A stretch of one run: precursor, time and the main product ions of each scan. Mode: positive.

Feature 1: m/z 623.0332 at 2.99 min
dominant [> 70 %] at m/z 540.007 623.031.
major [30–70 %] at m/z 477.987.
minor [10–30 %] at m/z 331.953 393.968 413.978 415.975 455.989 475.991 541.007 558.018.
trace [≤ 10 %] at m/z 269.938 289.943 291.939 351.956 353.956 457.985 478.992.

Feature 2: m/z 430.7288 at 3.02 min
dominant [> 70 %] at m/z 385.193 413.188.
major [30–70 %] at m/z 195.115 213.087 213.123 252.133 327.171.
minor [10–30 %] at m/z 185.090 235.092 237.139 253.142 281.166 310.171 326.165 328.175 367.173 386.198 414.191.

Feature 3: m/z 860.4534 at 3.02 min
dominant [> 70 %] at m/z 464.249.
major [30–70 %] at m/z 465.253.
minor [10–30 %] at m/z 213.124 252.135.
trace [≤ 10 %] at m/z 213.081 349.190 367.191 397.209 466.253 494.260 535.290 648.345 860.449.

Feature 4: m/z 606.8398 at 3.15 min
dominant [> 70 %] at m/z 553.309.
major [30–70 %] at m/z 116.069 252.134 554.314.
minor [10–30 %] at m/z 169.133 195.111 266.186 272.136 294.180 325.682 409.242 482.274 517.311 525.312 545.312.
trace [≤ 10 %] at m/z 197.126 454.279 546.313.

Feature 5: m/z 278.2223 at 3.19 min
dominant [> 70 %] at m/z 153.139 219.112.
major [30–70 %] at m/z 278.223.
minor [10–30 %] at m/z 120.080 149.104 151.116 152.126 191.120 203.085 205.167 218.098 220.119 247.138 263.167.
trace [≤ 10 %] at m/z 151.082 190.103 209.086 211.145.

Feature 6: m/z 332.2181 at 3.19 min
dominant [> 70 %] at m/z 208.118 210.114 332.221.
minor [10–30 %] at m/z 136.075 166.086 180.099 207.107 209.104 209.129 286.216.
trace [≤ 10 %] at m/z 149.104 160.074 162.113 193.099 194.081 201.103 216.110 287.214.

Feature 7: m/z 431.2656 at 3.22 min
dominant [> 70 %] at m/z 307.188.
minor [10–30 %] at m/z 144.080 159.091 175.118 195.112 207.114 221.126 248.153 256.113 306.177 308.189 431.263.
trace [≤ 10 %] at m/z 105.067 149.102 181.104 248.136 262.171 413.232.

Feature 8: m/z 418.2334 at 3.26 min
dominant [> 70 %] at m/z 294.156.
minor [10–30 %] at m/z 293.145 295.160 418.235.
trace [≤ 10 %] at m/z 166.088 193.095 207.112 275.136 276.148.

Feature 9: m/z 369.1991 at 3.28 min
dominant [> 70 %] at m/z 194.082.
major [30–70 %] at m/z 152.069.
minor [10–30 %] at m/z 166.089 212.091 248.150.
trace [≤ 10 %] at m/z 153.072 190.109 195.082 195.108 208.101 209.106 210.110 211.110 211.148 369.198.

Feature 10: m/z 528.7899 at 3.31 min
dominant [> 70 %] at m/z 116.070 252.135.
major [30–70 %] at m/z 517.307.
minor [10–30 %] at m/z 182.083 185.091 187.109 213.088 227.178 229.155 266.189 308.158 323.172 326.167 349.187 397.207.
trace [≤ 10 %] at m/z 197.127 253.136 448.256.

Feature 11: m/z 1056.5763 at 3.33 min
dominant [> 70 %] at m/z 660.371.
minor [10–30 %] at m/z 409.241 661.374 1056.584.
trace [≤ 10 %] at m/z 252.115 252.136 308.161 347.152 397.209 410.232 494.275 545.301 563.323 648.345 660.209 662.385 731.415 732.416.

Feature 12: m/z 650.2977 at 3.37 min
dominant [> 70 %] at m/z 202.082.
minor [10–30 %] at m/z 159.091 315.165 319.109 336.137.
trace [≤ 10 %] at m/z 157.060 170.059 174.088 185.056 203.084 270.143 272.174 287.171 300.169 320.113 501.242.

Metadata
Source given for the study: animalia
MS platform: maXis
Preparation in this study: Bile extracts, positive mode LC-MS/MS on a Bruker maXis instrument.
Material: bile
Method: positive mode LC-MS/MS, maXis
Title: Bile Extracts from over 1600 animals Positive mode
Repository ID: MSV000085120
